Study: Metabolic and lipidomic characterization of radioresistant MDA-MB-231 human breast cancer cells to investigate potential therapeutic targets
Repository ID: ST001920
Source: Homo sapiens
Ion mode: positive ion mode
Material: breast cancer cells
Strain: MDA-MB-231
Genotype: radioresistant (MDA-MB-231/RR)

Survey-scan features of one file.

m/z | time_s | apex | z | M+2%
630.7 | 44 | 2.2e4 | - | -
775.6 | 44 | 2.1e4 | - | -
794.4 | 44 | 2.0e4 | - | -
576.0 | 44 | 2.7e4 | - | -
607.0 | 44 | 2.6e4 | - | -
797.3 | 44 | 2.1e4 | - | -
484.9 | 44 | 2.1e4 | - | -
773.6 | 44 | 2.1e4 | - | -
791.3 | 44 | 2.0e4 | - | -
824.0 | 44 | 2.0e4 | - | -
577.9 | 44 | 3.9e4 | - | -
733.6 | 44 | 2.7e4 | - | -
834.7 | 45 | 2.9e4 | - | -
773.3 | 45 | 2.3e4 | - | -
985.6 | 45 | 2.3e4 | - | -
1069.3 | 45 | 2.1e4 | - | -
533.2 | 45 | 2.0e4 | - | -
584.9 | 45 | 3.1e4 | - | -
811.5 | 45 | 2.5e4 | - | -
1034.4 | 45 | 2.0e4 | - | -
564.2 | 45 | 2.8e4 | - | -
746.8 | 45 | 2.7e4 | 1 | -
834.2 | 45 | 2.6e4 | - | -
504.6 | 45 | 2.4e4 | - | -
748.2 | 45 | 2.4e4 | - | -
1007.4 | 45 | 2.3e4 | 1 | -
748.4 | 45 | 2.2e4 | - | -
1041.8 | 45 | 2.1e4 | - | -
744.4 | 45 | 2.1e4 | - | -
1038.1 | 45 | 2.2e4 | - | -
599.0 | 45 | 2.2e4 | - | -
823.5 | 45 | 2.1e4 | - | -
561.2 | 45 | 2.0e4 | - | -
784.6 | 45 | 3.7e4 | - | -
747.5 | 45 | 2.7e4 | - | -
815.7 | 45 | 2.3e4 | - | -
706.5 | 45 | 2.3e4 | - | -
822.1 | 45 | 2.2e4 | - | -
480.6 | 45 | 2.2e4 | - | -
642.0 | 45 | 2.2e4 | - | -
812.5 | 45 | 2.0e4 | - | -
1042.3 | 45 | 2.0e4 | - | -
783.6 | 45 | 2.7e4 | - | -
822.4 | 45 | 2.2e4 | - | -
1169.5 | 45 | 2.2e4 | 1 | -
734.0 | 45 | 2.2e4 | - | -
774.5 | 45 | 3.1e4 | - | -
828.5 | 45 | 2.0e4 | - | -
746.5 | 46 | 3.8e4 | - | -
798.4 | 46 | 2.8e4 | - | -
703.5 | 46 | 2.4e4 | - | -
813.5 | 46 | 2.0e4 | - | -
720.7 | 46 | 3.5e4 | - | -
721.4 | 46 | 2.8e4 | - | -
810.4 | 46 | 2.7e4 | - | -
627.8 | 46 | 2.4e4 | - | -
823.0 | 46 | 2.3e4 | - | -
776.3 | 46 | 2.1e4 | - | -
986.7 | 46 | 2.0e4 | - | -
985.3 | 46 | 3.9e4 | - | -
810.0 | 46 | 2.5e4 | - | -
590.5 | 46 | 2.3e4 | - | -
597.1 | 46 | 2.2e4 | - | -
960.1 | 46 | 2.2e4 | - | -
562.6 | 46 | 2.1e4 | - | -
768.7 | 46 | 2.1e4 | - | -
759.3 | 46 | 3.6e4 | - | -
895.2 | 46 | 3.2e4 | - | -
805.3 | 46 | 2.5e4 | - | -
583.1 | 46 | 2.5e4 | - | -
730.6 | 46 | 2.1e4 | - | -
564.7 | 46 | 2.1e4 | - | -
671.0 | 46 | 2.0e4 | - | -
758.3 | 46 | 3.6e4 | - | -
1014.3 | 46 | 3.3e4 | - | -
776.1 | 46 | 3.1e4 | - | -
613.0 | 46 | 3.0e4 | 1 | -
823.1 | 46 | 2.9e4 | - | -
627.2 | 46 | 2.8e4 | - | -
591.8 | 46 | 2.6e4 | - | -
809.5 | 46 | 2.3e4 | - | -
783.8 | 46 | 2.3e4 | - | -
705.6 | 46 | 2.3e4 | - | -
591.0 | 46 | 2.5e4 | - | -
756.5 | 46 | 2.0e4 | - | -
821.1 | 46 | 3.3e4 | - | -
508.6 | 46 | 3.3e4 | 1 | -
522.7 | 46 | 2.8e4 | - | -
833.5 | 46 | 2.4e4 | - | -
733.8 | 46 | 2.3e4 | - | -
773.2 | 46 | 2.1e4 | - | -
817.1 | 46 | 3.8e4 | - | -
784.3 | 46 | 3.2e4 | - | -
775.2 | 46 | 3.1e4 | - | -
721.0 | 46 | 2.1e4 | - | -
825.1 | 47 | 2.3e4 | - | -
629.0 | 47 | 2.3e4 | - | -
830.7 | 47 | 2.0e4 | - | -
784.9 | 47 | 4.2e4 | - | -
591.5 | 47 | 2.5e4 | - | -
616.8 | 47 | 2.2e4 | - | -
1057.5 | 47 | 2.1e4 | - | -
834.3 | 47 | 2.1e4 | - | -
747.1 | 47 | 2.0e4 | - | -
805.1 | 47 | 3.8e4 | - | -
592.3 | 47 | 3.7e4 | - | -
824.8 | 47 | 2.4e4 | - | -
744.4 | 47 | 2.1e4 | - | -
835.4 | 47 | 2.0e4 | - | -
733.0 | 47 | 2.6e4 | - | -
747.4 | 47 | 2.1e4 | - | -
836.3 | 47 | 2.0e4 | - | -
732.7 | 47 | 3.8e4 | - | -
759.3 | 47 | 3.3e4 | - | -
776.9 | 47 | 2.7e4 | - | -
768.5 | 47 | 2.7e4 | - | -
772.8 | 47 | 2.1e4 | - | -
897.4 | 47 | 2.1e4 | - | -
799.7 | 47 | 3.9e4 | - | -
814.9 | 47 | 3.8e4 | - | -
565.2 | 47 | 2.2e4 | - | -
564.5 | 47 | 2.7e4 | - | -
810.5 | 47 | 2.7e4 | - | -
703.5 | 47 | 2.6e4 | - | -
628.4 | 47 | 2.1e4 | - | -
608.9 | 48 | 4.2e4 | - | -
834.8 | 48 | 3.1e4 | - | -
576.1 | 48 | 3.1e4 | - | -
562.7 | 48 | 2.8e4 | - | -
986.4 | 48 | 2.3e4 | 1 | -
1042.2 | 48 | 2.2e4 | - | -
832.2 | 48 | 3.2e4 | - | -
1008.8 | 48 | 2.8e4 | - | -
642.3 | 48 | 2.5e4 | - | -
823.4 | 48 | 2.3e4 | - | -
704.0 | 48 | 2.2e4 | - | -
797.0 | 48 | 2.8e4 | - | -
643.1 | 48 | 2.0e4 | - | -
785.9 | 48 | 4.2e4 | - | -
799.1 | 48 | 3.7e4 | - | -
1035.0 | 48 | 3.1e4 | - | -
721.5 | 48 | 2.8e4 | - | -
894.9 | 48 | 2.7e4 | - | -
810.8 | 48 | 2.5e4 | 1 | -
718.3 | 48 | 2.5e4 | - | -
835.6 | 48 | 2.3e4 | - | -
626.9 | 48 | 3.1e4 | - | -
797.3 | 48 | 2.4e4 | - | -
796.1 | 48 | 2.3e4 | - | -
846.7 | 48 | 2.3e4 | - | -
702.5 | 48 | 2.1e4 | - | -
485.2 | 48 | 2.1e4 | - | -
775.8 | 48 | 2.1e4 | - | -
580.5 | 48 | 2.0e4 | - | -
1013.9 | 48 | 3.9e4 | - | -
789.4 | 48 | 3.7e4 | 1 | -
625.1 | 48 | 3.7e4 | - | -
821.3 | 48 | 2.5e4 | - | -
806.5 | 48 | 2.3e4 | 1 | -
752.4 | 48 | 2.2e4 | - | -
704.6 | 48 | 2.8e4 | - | -
798.0 | 48 | 2.4e4 | - | -
613.4 | 48 | 2.3e4 | - | -
805.0 | 48 | 4.4e4 | - | -
609.6 | 48 | 4.0e4 | - | -
733.5 | 48 | 3.2e4 | - | -
607.9 | 48 | 2.9e4 | - | -
776.4 | 48 | 2.8e4 | - | -
766.4 | 48 | 2.6e4 | - | -
831.0 | 48 | 2.5e4 | - | -
1168.4 | 48 | 2.5e4 | 1 | -
782.4 | 48 | 2.3e4 | - | -
747.7 | 48 | 2.1e4 | - | -
782.0 | 48 | 2.1e4 | - | -
817.2 | 48 | 4.0e4 | - | -
814.7 | 48 | 3.1e4 | - | -
796.5 | 48 | 3.0e4 | - | -
607.1 | 48 | 2.5e4 | - | -
1035.3 | 48 | 2.4e4 | - | -
622.5 | 48 | 2.1e4 | - | -
576.9 | 49 | 4.0e4 | - | -
1036.2 | 49 | 2.8e4 | - | -
987.2 | 49 | 2.2e4 | - | -
822.0 | 49 | 2.2e4 | - | -
811.9 | 49 | 2.2e4 | - | -
594.1 | 49 | 4.1e4 | - | -
833.2 | 49 | 3.4e4 | - | -
625.2 | 49 | 3.2e4 | - | -
676.3 | 49 | 2.1e4 | - | -
945.0 | 49 | 2.0e4 | - | -
808.6 | 49 | 2.8e4 | - | -
777.0 | 49 | 2.3e4 | - | -
1015.2 | 49 | 2.3e4 | - | -
716.2 | 49 | 2.2e4 | - | -
686.2 | 49 | 2.2e4 | - | -
687.6 | 49 | 2.2e4 | - | -
1056.8 | 49 | 2.1e4 | 1 | -
624.0 | 49 | 2.0e4 | - | -
785.6 | 49 | 3.1e4 | - | -
773.6 | 49 | 2.8e4 | - | -
825.3 | 49 | 2.7e4 | - | -
769.5 | 49 | 2.6e4 | - | -
600.9 | 49 | 2.6e4 | - | -
822.4 | 49 | 2.2e4 | - | -
1014.7 | 49 | 2.2e4 | - | -
827.8 | 49 | 2.0e4 | - | -
799.2 | 49 | 3.0e4 | - | -
1037.2 | 49 | 2.7e4 | - | -
809.0 | 49 | 2.4e4 | - | -
822.4 | 49 | 2.3e4 | - | -
792.7 | 49 | 2.2e4 | 1 | -
824.6 | 49 | 2.1e4 | - | -
748.1 | 49 | 2.1e4 | - | -
537.3 | 49 | 2.1e4 | - | -
809.5 | 49 | 3.0e4 | - | -
777.5 | 49 | 2.1e4 | - | -
775.0 | 49 | 3.8e4 | - | -
720.7 | 49 | 3.3e4 | - | -
775.4 | 49 | 3.0e4 | - | -
622.8 | 49 | 2.4e4 | - | -
814.4 | 49 | 2.4e4 | - | -
576.3 | 49 | 3.3e4 | - | -
796.6 | 49 | 2.5e4 | - | -
622.8 | 49 | 2.5e4 | - | -
685.1 | 49 | 2.4e4 | - | -
826.5 | 49 | 2.1e4 | - | -
718.4 | 50 | 2.8e4 | - | -
642.5 | 50 | 2.4e4 | - | -
596.9 | 50 | 2.2e4 | - | -
791.1 | 50 | 2.1e4 | - | -
1036.2 | 50 | 2.7e4 | - | -
480.6 | 50 | 2.2e4 | - | -
614.3 | 50 | 2.2e4 | - | -
633.1 | 50 | 2.2e4 | - | -
730.4 | 50 | 2.2e4 | - | -
1034.6 | 50 | 2.1e4 | - | -
617.2 | 50 | 2.0e4 | - | -
563.3 | 50 | 4.2e4 | - | -
721.2 | 50 | 3.1e4 | - | -
815.5 | 50 | 2.9e4 | - | -
985.4 | 50 | 2.8e4 | - | -
593.5 | 50 | 2.5e4 | - | -
822.7 | 50 | 2.4e4 | - | -
615.4 | 50 | 2.3e4 | - | -
594.1 | 50 | 3.8e4 | - | -
607.4 | 50 | 2.9e4 | - | -
812.5 | 50 | 2.6e4 | - | -
611.9 | 50 | 2.6e4 | - | -
703.6 | 50 | 2.4e4 | - | -
575.1 | 50 | 2.2e4 | - | -
1168.5 | 50 | 2.1e4 | - | -
734.6 | 50 | 3.5e4 | 1 | -
986.3 | 50 | 2.9e4 | 1 | -
1037.5 | 50 | 2.2e4 | 1 | -
1037.6 | 50 | 2.1e4 | - | -
705.2 | 50 | 2.1e4 | - | -
766.5 | 50 | 2.0e4 | 1 | -
1043.4 | 50 | 2.0e4 | - | -
775.0 | 50 | 3.2e4 | - | -
805.9 | 50 | 2.5e4 | - | -
910.6 | 50 | 3.3e4 | - | -
794.5 | 50 | 2.4e4 | - | -
606.5 | 50 | 2.0e4 | - | -
1033.2 | 50 | 2.0e4 | - | -
590.8 | 50 | 3.0e4 | - | -
806.2 | 50 | 2.6e4 | - | -
812.9 | 50 | 2.2e4 | - | -
532.4 | 51 | 3.6e4 | - | -
782.6 | 51 | 3.4e4 | - | -
591.9 | 51 | 2.6e4 | - | -
612.4 | 51 | 2.1e4 | - | -
746.5 | 51 | 3.4e4 | - | -
614.9 | 51 | 2.6e4 | - | -
832.5 | 51 | 2.3e4 | - | -
580.6 | 51 | 2.1e4 | - | -
778.3 | 51 | 2.1e4 | - | -
748.4 | 51 | 2.1e4 | 1 | -
718.1 | 51 | 2.0e4 | - | -
612.9 | 51 | 3.1e4 | - | -
833.5 | 51 | 2.7e4 | - | -
706.5 | 51 | 2.6e4 | - | -
687.1 | 51 | 2.3e4 | - | -
809.6 | 51 | 2.6e4 | - | -
823.4 | 51 | 2.2e4 | - | -
685.4 | 51 | 2.2e4 | - | -
826.1 | 51 | 2.1e4 | - | -
784.3 | 51 | 3.4e4 | - | -
1008.9 | 51 | 3.3e4 | - | -
768.3 | 51 | 2.7e4 | - | -
535.2 | 51 | 2.2e4 | - | -
1040.0 | 51 | 2.2e4 | - | -
643.0 | 51 | 2.0e4 | 1 | -
638.4 | 51 | 2.0e4 | - | -
759.5 | 51 | 3.5e4 | - | -
985.6 | 51 | 2.5e4 | - | -
1037.0 | 51 | 2.3e4 | - | -
639.2 | 51 | 2.1e4 | - | -
1070.4 | 51 | 2.0e4 | - | -
720.6 | 51 | 3.5e4 | - | -
703.4 | 51 | 2.9e4 | - | -
897.1 | 51 | 2.3e4 | - | -
810.9 | 51 | 2.1e4 | - | -
585.1 | 51 | 3.8e4 | - | -
895.6 | 51 | 3.1e4 | - | -
576.3 | 51 | 3.0e4 | - | -
614.2 | 51 | 2.4e4 | - | -
1039.7 | 51 | 2.1e4 | 1 | -
533.2 | 51 | 2.1e4 | - | -
1010.0 | 52 | 3.0e4 | - | -
809.7 | 52 | 2.3e4 | - | -
718.7 | 52 | 2.2e4 | - | -
580.9 | 52 | 2.2e4 | - | -
643.2 | 52 | 2.0e4 | - | -
984.3 | 52 | 2.0e4 | - | -
508.7 | 52 | 3.3e4 | - | -
504.7 | 52 | 2.8e4 | - | -
625.8 | 52 | 2.5e4 | - | -
823.9 | 52 | 2.4e4 | - | -
704.5 | 52 | 2.4e4 | 1 | -
703.1 | 52 | 2.3e4 | - | -
593.5 | 52 | 2.2e4 | - | -
584.5 | 52 | 2.1e4 | - | -
564.9 | 52 | 2.0e4 | - | -
895.8 | 52 | 3.0e4 | - | -
744.5 | 52 | 2.4e4 | - | -
835.1 | 52 | 2.3e4 | - | -
804.8 | 52 | 4.2e4 | - | -
532.2 | 52 | 4.2e4 | - | -
564.1 | 52 | 3.0e4 | - | -
684.1 | 52 | 2.9e4 | - | -
627.6 | 52 | 2.2e4 | - | -
778.2 | 52 | 2.2e4 | - | -
747.6 | 52 | 2.1e4 | - | -
792.8 | 52 | 2.3e4 | - | -
766.2 | 52 | 2.1e4 | 1 | -
797.4 | 52 | 2.1e4 | - | -
811.6 | 52 | 2.0e4 | - | -
1072.4 | 52 | 2.0e4 | - | -
577.0 | 52 | 4.2e4 | - | -
734.5 | 52 | 3.7e4 | 1 | -
895.6 | 52 | 3.6e4 | - | -
625.3 | 52 | 3.1e4 | - | -
823.2 | 52 | 2.7e4 | - | -
625.7 | 52 | 2.6e4 | - | -
830.7 | 52 | 2.5e4 | - | -
598.7 | 52 | 2.1e4 | - | -
793.1 | 52 | 2.1e4 | - | -
748.5 | 52 | 2.1e4 | - | -
1042.5 | 52 | 2.0e4 | - | -
721.4 | 52 | 3.5e4 | - | -
1035.8 | 52 | 2.4e4 | - | -
684.8 | 52 | 2.2e4 | - | -
623.3 | 52 | 2.2e4 | - | -
623.7 | 52 | 2.1e4 | - | -
744.4 | 52 | 2.1e4 | - | -
584.6 | 52 | 2.0e4 | - | -
626.4 | 52 | 2.8e4 | - | -
734.2 | 52 | 2.3e4 | - | -
719.5 | 52 | 2.2e4 | - | -
578.2 | 53 | 4.1e4 | - | -
768.5 | 53 | 3.6e4 | - | -
815.0 | 53 | 3.5e4 | - | -
790.9 | 53 | 3.4e4 | 1 | -
687.0 | 53 | 2.6e4 | 1 | -
704.5 | 53 | 2.6e4 | - | -
1169.4 | 53 | 2.2e4 | - | -
798.5 | 53 | 2.2e4 | - | -
831.4 | 53 | 2.1e4 | - | -
630.9 | 53 | 2.0e4 | - | -
522.3 | 53 | 2.0e4 | - | -
789.5 | 53 | 3.8e4 | - | -
762.4 | 53 | 2.7e4 | - | -
522.8 | 53 | 2.1e4 | - | -
706.6 | 53 | 2.7e4 | - | -
831.9 | 53 | 2.4e4 | - | -
1033.5 | 53 | 2.2e4 | - | -
579.4 | 53 | 3.6e4 | - | -
615.0 | 53 | 2.9e4 | - | -
607.8 | 53 | 2.8e4 | - | -
735.6 | 53 | 2.1e4 | - | -
830.5 | 53 | 2.0e4 | - | -
564.3 | 53 | 3.1e4 | 1 | -
815.8 | 53 | 2.6e4 | - | -
565.0 | 53 | 2.3e4 | - | -
719.7 | 53 | 2.3e4 | - | -
1033.8 | 53 | 2.1e4 | - | -
686.6 | 53 | 2.0e4 | - | -
785.4 | 53 | 4.0e4 | - | -
732.0 | 53 | 2.7e4 | - | -
577.5 | 53 | 2.6e4 | - | -
575.5 | 53 | 2.3e4 | - | -
813.3 | 53 | 2.2e4 | - | -
604.6 | 53 | 2.1e4 | - | -
656.6 | 53 | 2.0e4 | - | -
805.0 | 53 | 3.8e4 | 1 | -
766.5 | 53 | 2.4e4 | - | -
638.9 | 53 | 2.4e4 | - | -
504.6 | 53 | 2.4e4 | - | -
824.0 | 53 | 2.1e4 | - | -
808.6 | 54 | 3.4e4 | - | -
